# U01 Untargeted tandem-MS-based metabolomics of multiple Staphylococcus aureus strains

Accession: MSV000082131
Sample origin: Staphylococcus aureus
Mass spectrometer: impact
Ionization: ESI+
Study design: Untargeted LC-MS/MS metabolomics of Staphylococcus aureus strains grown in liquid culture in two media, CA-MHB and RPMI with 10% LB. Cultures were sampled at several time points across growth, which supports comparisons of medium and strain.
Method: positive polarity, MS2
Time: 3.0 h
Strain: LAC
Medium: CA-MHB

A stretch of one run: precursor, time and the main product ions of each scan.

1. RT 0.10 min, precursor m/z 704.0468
644.011: 1.00
645.019: 0.21
602.033: 0.12
685.968: 0.10
643.939: 0.07
574.899: 0.05
646.017: 0.04
412.711: 0.04
622.032: 0.04
168.989: 0.04

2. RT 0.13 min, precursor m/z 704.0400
644.011: 1.00
645.011: 0.25
685.956: 0.06
582.007: 0.06
602.022: 0.06
701.158: 0.04
646.037: 0.04
82.946: 0.04
436.903: 0.04
558.754: 0.04

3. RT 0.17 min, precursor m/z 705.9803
644.007: 1.00
705.981: 0.33
645.013: 0.15
622.016: 0.09
603.003: 0.07
602.033: 0.07
540.012: 0.07
188.010: 0.06
135.003: 0.05
264.901: 0.05

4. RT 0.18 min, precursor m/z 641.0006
602.028: 1.00
540.000: 0.54
603.028: 0.38
390.984: 0.36
581.996: 0.32
356.960: 0.30
542.508: 0.29
338.098: 0.29

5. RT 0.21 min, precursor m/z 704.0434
644.011: 1.00
645.020: 0.25
602.030: 0.07
643.841: 0.07
553.045: 0.05
479.261: 0.05
467.959: 0.05
556.961: 0.05
183.153: 0.05
494.917: 0.04

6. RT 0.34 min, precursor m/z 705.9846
644.010: 1.00
705.984: 0.28
645.014: 0.14
622.048: 0.07
602.020: 0.07
310.947: 0.05
370.086: 0.05
449.064: 0.04

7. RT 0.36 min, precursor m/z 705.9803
644.008: 1.00
705.978: 0.22
645.019: 0.12
602.024: 0.10
434.095: 0.05
84.958: 0.05
582.054: 0.04
571.165: 0.04
392.063: 0.04
644.146: 0.04

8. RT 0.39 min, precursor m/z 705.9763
644.013: 1.00
645.003: 0.16
622.033: 0.14
84.081: 0.12
602.020: 0.12
603.002: 0.07
415.012: 0.05
606.649: 0.05
134.993: 0.04
529.930: 0.04

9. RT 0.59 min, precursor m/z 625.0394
622.030: 1.00
623.033: 0.29
540.007: 0.13
477.990: 0.05
558.019: 0.04
475.996: 0.03
393.972: 0.03

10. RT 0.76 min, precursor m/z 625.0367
622.030: 1.00
623.033: 0.29
540.008: 0.12
477.989: 0.04
558.018: 0.04

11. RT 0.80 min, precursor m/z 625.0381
622.029: 1.00
623.033: 0.27
540.008: 0.11
477.990: 0.05
558.020: 0.03
393.970: 0.03

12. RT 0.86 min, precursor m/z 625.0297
622.028: 1.00
623.031: 0.28
540.006: 0.11
477.989: 0.06
558.015: 0.04

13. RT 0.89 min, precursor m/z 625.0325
622.032: 1.00
623.035: 0.31
540.006: 0.12
477.992: 0.06
558.020: 0.04
476.001: 0.03
393.974: 0.03

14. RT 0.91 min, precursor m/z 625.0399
622.025: 1.00
623.028: 0.30
540.004: 0.13
477.987: 0.04
558.014: 0.04
393.968: 0.03

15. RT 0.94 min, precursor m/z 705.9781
644.011: 1.00
705.985: 0.32
645.019: 0.18
602.024: 0.16
540.000: 0.07
685.972: 0.06
622.019: 0.06
110.064: 0.06
310.039: 0.06
646.026: 0.05

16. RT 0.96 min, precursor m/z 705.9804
644.011: 1.00
705.976: 0.29
645.010: 0.16
622.026: 0.11
602.027: 0.09
540.025: 0.06
170.046: 0.05
685.983: 0.05
306.951: 0.05
582.010: 0.05

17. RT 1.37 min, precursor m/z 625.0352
622.026: 1.00
623.029: 0.31
540.003: 0.12
477.988: 0.05
558.014: 0.04
393.969: 0.03

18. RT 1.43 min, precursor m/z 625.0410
622.028: 1.00
623.031: 0.30
540.004: 0.12
477.987: 0.05
558.017: 0.04

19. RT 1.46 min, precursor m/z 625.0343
622.030: 1.00
623.034: 0.29
540.008: 0.11
477.990: 0.05
558.018: 0.04
393.971: 0.03

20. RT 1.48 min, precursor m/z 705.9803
644.010: 1.00
705.985: 0.29
645.006: 0.11
602.019: 0.07
685.974: 0.07
582.026: 0.07
540.005: 0.05
622.028: 0.05
84.078: 0.05
140.067: 0.05

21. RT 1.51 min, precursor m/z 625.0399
622.029: 1.00
623.032: 0.31
540.005: 0.11
477.990: 0.05
558.018: 0.04
393.969: 0.03

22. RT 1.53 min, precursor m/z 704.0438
644.010: 1.00
645.003: 0.12
622.034: 0.08
602.021: 0.05
416.812: 0.04
647.013: 0.04
455.979: 0.04
556.443: 0.04
623.062: 0.04
678.982: 0.04

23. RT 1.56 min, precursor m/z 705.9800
644.011: 1.00
705.980: 0.19
645.019: 0.17
602.017: 0.13
84.078: 0.05
685.967: 0.05
622.040: 0.05
262.829: 0.04
644.953: 0.04
665.965: 0.04

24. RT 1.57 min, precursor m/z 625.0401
622.029: 1.00
623.032: 0.30
540.005: 0.12
477.991: 0.05
558.018: 0.04
393.970: 0.04
541.006: 0.03

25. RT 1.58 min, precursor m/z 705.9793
644.012: 1.00
602.024: 0.22
705.975: 0.14
645.020: 0.13
410.993: 0.05
436.967: 0.05
348.912: 0.05
601.920: 0.04
685.909: 0.04
277.987: 0.03

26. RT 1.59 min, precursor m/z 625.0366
622.029: 1.00
623.032: 0.30
540.006: 0.12
477.988: 0.06
558.014: 0.04
541.007: 0.03

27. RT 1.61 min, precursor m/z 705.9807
644.007: 1.00
705.981: 0.28
602.018: 0.26
622.041: 0.15
645.007: 0.13
84.958: 0.10
685.971: 0.07
699.830: 0.07
86.098: 0.06
167.954: 0.06

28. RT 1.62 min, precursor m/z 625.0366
622.029: 1.00
623.032: 0.28
540.006: 0.11
477.988: 0.04
558.014: 0.04
393.970: 0.03

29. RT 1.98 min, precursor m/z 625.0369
622.031: 1.00
623.035: 0.30
540.009: 0.12
477.993: 0.05
558.021: 0.04
393.973: 0.03

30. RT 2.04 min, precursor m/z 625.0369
622.028: 1.00
623.030: 0.30
540.005: 0.13
477.988: 0.05
558.015: 0.05
393.968: 0.03
475.996: 0.03
541.007: 0.03

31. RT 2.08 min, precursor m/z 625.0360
622.027: 1.00
623.031: 0.30
540.004: 0.13
477.988: 0.05
558.016: 0.04
393.968: 0.03
475.990: 0.03
413.974: 0.03

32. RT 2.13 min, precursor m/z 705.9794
644.010: 1.00
705.978: 0.15
645.006: 0.13
622.061: 0.05
643.880: 0.04
679.985: 0.04
602.014: 0.04
662.243: 0.03

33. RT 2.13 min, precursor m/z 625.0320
622.026: 1.00
623.028: 0.31
540.003: 0.12
477.989: 0.05
558.017: 0.04
541.006: 0.03

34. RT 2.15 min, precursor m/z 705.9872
644.006: 1.00
645.012: 0.22
622.035: 0.09
602.022: 0.09
644.143: 0.04
643.848: 0.04
429.945: 0.04
594.843: 0.03
271.094: 0.03
650.792: 0.03

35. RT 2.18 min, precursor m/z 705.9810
644.010: 1.00
705.982: 0.24
602.024: 0.16
645.022: 0.11
622.027: 0.10
646.022: 0.06
84.079: 0.05
355.897: 0.04
460.148: 0.04
322.097: 0.04

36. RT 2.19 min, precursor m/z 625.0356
622.030: 1.00
623.032: 0.32
540.007: 0.14
477.989: 0.05
558.015: 0.04
393.972: 0.04
475.996: 0.03

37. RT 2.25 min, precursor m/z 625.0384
622.029: 1.00
623.031: 0.29
540.005: 0.13
477.989: 0.06
558.017: 0.04
393.971: 0.03
541.008: 0.03
455.988: 0.03

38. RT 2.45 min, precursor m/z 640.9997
602.015: 1.00
582.013: 0.28
431.820: 0.21
207.032: 0.21
546.861: 0.20
414.954: 0.19
602.090: 0.18
404.803: 0.17

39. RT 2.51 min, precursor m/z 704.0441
644.011: 1.00
645.016: 0.15
643.951: 0.07
602.025: 0.05
643.817: 0.05
427.076: 0.04
357.064: 0.04
348.906: 0.04
471.904: 0.04
561.999: 0.04

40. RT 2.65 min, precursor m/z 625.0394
622.028: 1.00
623.032: 0.29
540.006: 0.12
477.990: 0.05
558.016: 0.05
475.994: 0.04

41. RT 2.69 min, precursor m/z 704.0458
644.006: 1.00
645.009: 0.18
602.026: 0.13
645.058: 0.13
502.923: 0.06
266.895: 0.06
659.859: 0.06
213.149: 0.05
432.169: 0.05
478.261: 0.05

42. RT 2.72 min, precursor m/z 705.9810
644.012: 1.00
705.990: 0.22
645.014: 0.19
622.028: 0.15
603.022: 0.08
602.013: 0.07
173.126: 0.06
416.820: 0.06
420.894: 0.06
284.158: 0.06

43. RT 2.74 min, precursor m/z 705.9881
644.011: 1.00
645.007: 0.20
705.989: 0.18
602.017: 0.17
621.998: 0.06
347.846: 0.06
199.065: 0.06
334.995: 0.06
609.208: 0.05
306.759: 0.05

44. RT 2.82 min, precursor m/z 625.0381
622.029: 1.00
623.031: 0.31
540.005: 0.13
477.988: 0.05
558.018: 0.05

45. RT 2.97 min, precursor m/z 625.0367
622.028: 1.00
623.031: 0.29
540.006: 0.11
477.989: 0.05
558.015: 0.04

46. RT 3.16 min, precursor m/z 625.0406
622.030: 1.00
623.033: 0.29
540.006: 0.12
477.990: 0.05
558.019: 0.05
541.012: 0.03

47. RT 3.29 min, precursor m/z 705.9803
644.009: 1.00
645.002: 0.23
705.979: 0.18
646.019: 0.07
602.026: 0.07
141.065: 0.06
87.098: 0.06
537.884: 0.05
555.961: 0.05
660.953: 0.05

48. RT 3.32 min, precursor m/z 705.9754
644.008: 1.00
645.010: 0.21
705.982: 0.12
602.009: 0.08
152.066: 0.07
249.888: 0.05
443.984: 0.05
685.976: 0.05
488.055: 0.04
491.798: 0.04

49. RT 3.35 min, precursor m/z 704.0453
644.008: 1.00
645.004: 0.12
602.010: 0.10
685.972: 0.07
181.035: 0.06
284.906: 0.06
537.971: 0.05

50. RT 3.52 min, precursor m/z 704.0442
644.011: 1.00
645.021: 0.12
602.004: 0.08
86.095: 0.06
155.075: 0.05
278.971: 0.05
330.954: 0.05
634.989: 0.05
379.983: 0.05
175.032: 0.04

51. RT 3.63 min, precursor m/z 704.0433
644.006: 1.00
645.024: 0.21
602.035: 0.10
622.026: 0.07
176.066: 0.07
238.099: 0.07
685.968: 0.06
242.109: 0.06
460.758: 0.06
428.199: 0.05

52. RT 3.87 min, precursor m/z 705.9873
644.012: 1.00
645.013: 0.18
705.978: 0.17
602.023: 0.16
535.842: 0.09
586.666: 0.07
342.751: 0.07
622.010: 0.07
685.956: 0.06
348.995: 0.06

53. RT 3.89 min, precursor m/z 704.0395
644.015: 1.00
645.010: 0.21
602.024: 0.06
393.966: 0.04
84.910: 0.04
643.914: 0.04
373.957: 0.04
176.062: 0.04
593.566: 0.04
508.236: 0.04

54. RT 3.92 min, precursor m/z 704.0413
644.008: 1.00
645.028: 0.12
602.034: 0.07
87.109: 0.05
391.007: 0.05
465.051: 0.05
646.030: 0.05
455.231: 0.05
562.719: 0.05
358.067: 0.05

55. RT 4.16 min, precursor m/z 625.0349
622.033: 1.00
623.036: 0.25
540.009: 0.12
477.993: 0.05
558.020: 0.04
393.973: 0.03

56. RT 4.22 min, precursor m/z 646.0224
644.007: 1.00
646.014: 0.17
129.104: 0.08
233.058: 0.08
155.100: 0.07
494.133: 0.07
259.135: 0.07
198.075: 0.07
540.849: 0.07
573.081: 0.07

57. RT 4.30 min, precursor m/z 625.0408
622.031: 1.00
623.034: 0.30
540.007: 0.12
477.988: 0.05
558.017: 0.04

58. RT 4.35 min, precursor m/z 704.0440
644.014: 1.00
645.027: 0.16
602.008: 0.07
146.934: 0.06
689.727: 0.06
129.097: 0.06
423.031: 0.06
290.923: 0.06
427.205: 0.06
395.891: 0.05

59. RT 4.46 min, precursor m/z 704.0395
644.011: 1.00
645.011: 0.15
602.025: 0.11
178.085: 0.06
333.009: 0.06
84.959: 0.06
508.902: 0.05
622.016: 0.05
645.977: 0.05
394.030: 0.05

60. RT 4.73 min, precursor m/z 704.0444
644.011: 1.00
645.034: 0.12
645.000: 0.09
318.883: 0.07
602.049: 0.06
616.641: 0.06
643.908: 0.05
226.149: 0.05
622.026: 0.05
644.756: 0.05

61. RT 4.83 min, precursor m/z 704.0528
644.008: 1.00
645.009: 0.30
643.942: 0.12
602.017: 0.08
622.050: 0.08
360.001: 0.07
633.233: 0.07
646.015: 0.06
573.979: 0.06
289.973: 0.06

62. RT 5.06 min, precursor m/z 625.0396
622.027: 1.00
623.030: 0.31
540.004: 0.12
477.989: 0.06
558.013: 0.04
475.990: 0.03
541.005: 0.03
393.968: 0.03

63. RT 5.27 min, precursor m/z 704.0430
644.011: 1.00
645.005: 0.18
643.946: 0.11
582.000: 0.09
129.102: 0.08
176.067: 0.08
267.107: 0.08
84.074: 0.08
101.054: 0.07
288.894: 0.06

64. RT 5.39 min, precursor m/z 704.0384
644.010: 1.00
645.023: 0.17
644.973: 0.07
467.901: 0.06
645.994: 0.06
533.720: 0.06
602.024: 0.05
295.184: 0.05
504.798: 0.05
331.884: 0.05

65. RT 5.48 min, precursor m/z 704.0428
644.014: 1.00
645.004: 0.12
602.017: 0.11
171.084: 0.08
84.053: 0.07
462.016: 0.06
199.085: 0.06
201.006: 0.06
231.085: 0.06
241.136: 0.06

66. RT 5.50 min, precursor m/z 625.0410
622.029: 1.00
623.031: 0.29
540.006: 0.12
477.987: 0.04
558.017: 0.04
393.971: 0.03

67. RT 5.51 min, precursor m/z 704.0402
644.009: 1.00
645.022: 0.19
602.031: 0.13
289.098: 0.05
270.978: 0.05
435.987: 0.05
248.082: 0.04
622.028: 0.04
646.004: 0.04
235.112: 0.04

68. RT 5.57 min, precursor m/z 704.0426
644.010: 1.00
645.020: 0.27
602.020: 0.09
516.315: 0.08
646.010: 0.08
182.991: 0.07
211.102: 0.07
187.089: 0.07
632.826: 0.06
512.995: 0.06

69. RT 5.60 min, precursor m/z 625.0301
622.029: 1.00
623.032: 0.30
540.007: 0.11
477.989: 0.05
558.015: 0.04

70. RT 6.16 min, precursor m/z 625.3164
622.031: 1.00
623.032: 0.30
540.005: 0.12
477.986: 0.04
558.020: 0.04

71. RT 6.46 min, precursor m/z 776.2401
355.071: 1.00
299.062: 0.32
356.067: 0.30
371.101: 0.27
359.031: 0.23
429.087: 0.21
223.061: 0.18
341.019: 0.18
285.008: 0.17
281.052: 0.14

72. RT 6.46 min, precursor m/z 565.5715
310.309: 1.00
282.279: 0.74
311.312: 0.29
299.302: 0.26
283.282: 0.22
281.296: 0.18
309.319: 0.16
327.339: 0.11
372.181: 0.07
300.305: 0.07

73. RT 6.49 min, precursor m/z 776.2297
355.069: 1.00
371.102: 0.36
359.025: 0.35
299.061: 0.31
223.062: 0.26
356.068: 0.23
429.086: 0.23
285.007: 0.21
281.050: 0.18
341.015: 0.15

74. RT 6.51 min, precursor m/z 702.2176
355.068: 1.00
223.064: 0.53
299.063: 0.46
359.026: 0.40
356.070: 0.36
225.042: 0.25
285.011: 0.24
429.090: 0.24
341.017: 0.24
371.101: 0.22

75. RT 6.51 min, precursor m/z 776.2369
355.071: 1.00
299.063: 0.47
359.026: 0.40
223.063: 0.38
356.070: 0.33
281.053: 0.28
371.100: 0.28
285.011: 0.25
341.017: 0.19
429.092: 0.19

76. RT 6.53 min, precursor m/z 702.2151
355.069: 1.00
223.065: 0.49
299.062: 0.46
359.032: 0.39
285.011: 0.30
371.101: 0.28
429.092: 0.27
356.073: 0.26
341.019: 0.21
281.051: 0.18

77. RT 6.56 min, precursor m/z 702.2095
355.069: 1.00
223.063: 0.44
299.059: 0.38
341.018: 0.29
356.070: 0.29
281.048: 0.28
359.028: 0.28
266.996: 0.27
429.086: 0.23
371.094: 0.22

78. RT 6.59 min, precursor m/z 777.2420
355.069: 1.00
299.059: 0.44
356.072: 0.31
223.062: 0.27
285.009: 0.27
371.098: 0.26
359.026: 0.25
357.068: 0.22
297.081: 0.21
429.084: 0.21

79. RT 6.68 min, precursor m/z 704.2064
355.068: 1.00
223.058: 0.68
429.081: 0.44
299.058: 0.42
359.021: 0.42
356.072: 0.34
357.064: 0.23
281.048: 0.23
297.081: 0.21
225.040: 0.18

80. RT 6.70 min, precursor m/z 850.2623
355.067: 1.00
223.064: 0.27
371.097: 0.27
281.049: 0.24
356.070: 0.21
429.083: 0.20
299.057: 0.19
341.016: 0.18
372.097: 0.16
357.060: 0.12

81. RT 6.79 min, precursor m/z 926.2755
355.068: 1.00
356.072: 0.46
371.097: 0.42
299.059: 0.35
359.026: 0.35
429.084: 0.33
357.064: 0.30
341.016: 0.19
373.091: 0.17
372.098: 0.16

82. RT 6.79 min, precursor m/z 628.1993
355.071: 1.00
223.064: 0.51
285.011: 0.32
299.062: 0.31
356.070: 0.29
225.044: 0.27
371.098: 0.24
357.065: 0.21
281.052: 0.20
267.001: 0.15

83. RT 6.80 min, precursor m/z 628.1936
355.070: 1.00
223.063: 0.54
299.061: 0.44
285.009: 0.41
356.070: 0.30
225.041: 0.30
266.999: 0.26
281.050: 0.25
359.028: 0.21
357.068: 0.15

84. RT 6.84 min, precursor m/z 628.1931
355.067: 1.00
223.060: 0.46
299.063: 0.37
356.068: 0.37
225.041: 0.25
359.028: 0.24
285.007: 0.24
266.996: 0.22
371.097: 0.17
357.064: 0.16

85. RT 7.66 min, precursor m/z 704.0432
644.006: 1.00
645.009: 0.15
513.022: 0.06
602.017: 0.06
698.009: 0.06
350.909: 0.05
385.072: 0.05
482.875: 0.05
572.454: 0.05
274.793: 0.05

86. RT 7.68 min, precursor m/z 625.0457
622.028: 1.00
623.031: 0.30
540.006: 0.12
477.990: 0.05
558.018: 0.04
393.971: 0.03

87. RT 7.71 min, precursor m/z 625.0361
622.025: 1.00
623.028: 0.28
540.003: 0.13
477.986: 0.05
558.013: 0.04
393.968: 0.03

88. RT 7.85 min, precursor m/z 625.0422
622.031: 1.00
623.034: 0.29
540.008: 0.11
477.992: 0.04
558.018: 0.04

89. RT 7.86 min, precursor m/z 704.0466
644.013: 1.00
645.010: 0.17
602.034: 0.12
685.967: 0.06
643.956: 0.06
645.999: 0.05
84.956: 0.04
511.159: 0.04
344.807: 0.04

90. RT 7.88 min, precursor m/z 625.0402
622.029: 1.00
623.032: 0.31
540.007: 0.11
477.990: 0.05
558.018: 0.04
541.009: 0.03

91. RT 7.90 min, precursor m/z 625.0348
622.028: 1.00
623.031: 0.31
540.005: 0.11
477.990: 0.04
558.017: 0.03
541.009: 0.03

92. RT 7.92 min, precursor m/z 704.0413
644.007: 1.00
645.027: 0.18
602.015: 0.11
219.101: 0.06
177.017: 0.06
582.020: 0.06
196.851: 0.06
156.083: 0.06
384.900: 0.06
439.124: 0.05

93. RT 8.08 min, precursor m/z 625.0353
622.028: 1.00
623.032: 0.29
540.007: 0.12
477.988: 0.04
558.018: 0.04
393.970: 0.03

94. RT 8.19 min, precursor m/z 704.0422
644.017: 1.00
645.015: 0.11
431.902: 0.05
84.083: 0.04
603.008: 0.04
622.032: 0.04
385.931: 0.04
548.906: 0.03

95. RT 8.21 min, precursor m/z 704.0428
644.013: 1.00
645.013: 0.25
602.020: 0.18
622.022: 0.07
643.715: 0.07
643.942: 0.07
397.931: 0.06
396.792: 0.06
176.059: 0.06
480.797: 0.06

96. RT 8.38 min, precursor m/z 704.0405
644.011: 1.00
645.009: 0.14
602.013: 0.11
685.964: 0.09
187.130: 0.05
545.921: 0.05
302.031: 0.05
400.733: 0.05
267.113: 0.04
212.060: 0.04

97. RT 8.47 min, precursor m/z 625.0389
622.029: 1.00
623.031: 0.34
540.006: 0.13
477.989: 0.05
393.971: 0.04
558.017: 0.04
541.008: 0.03

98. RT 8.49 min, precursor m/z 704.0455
644.013: 1.00
645.018: 0.15
602.044: 0.09
644.987: 0.09
665.966: 0.05
527.152: 0.05
535.953: 0.05
599.957: 0.04
602.257: 0.04
646.020: 0.04

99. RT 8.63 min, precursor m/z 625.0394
622.029: 1.00
623.032: 0.32
540.006: 0.11
477.989: 0.04
558.018: 0.04
393.970: 0.03

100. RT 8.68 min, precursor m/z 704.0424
644.014: 1.00
645.005: 0.14
688.394: 0.07
602.040: 0.06
373.985: 0.05
536.949: 0.05
348.890: 0.05
581.992: 0.05
503.765: 0.04
420.821: 0.04
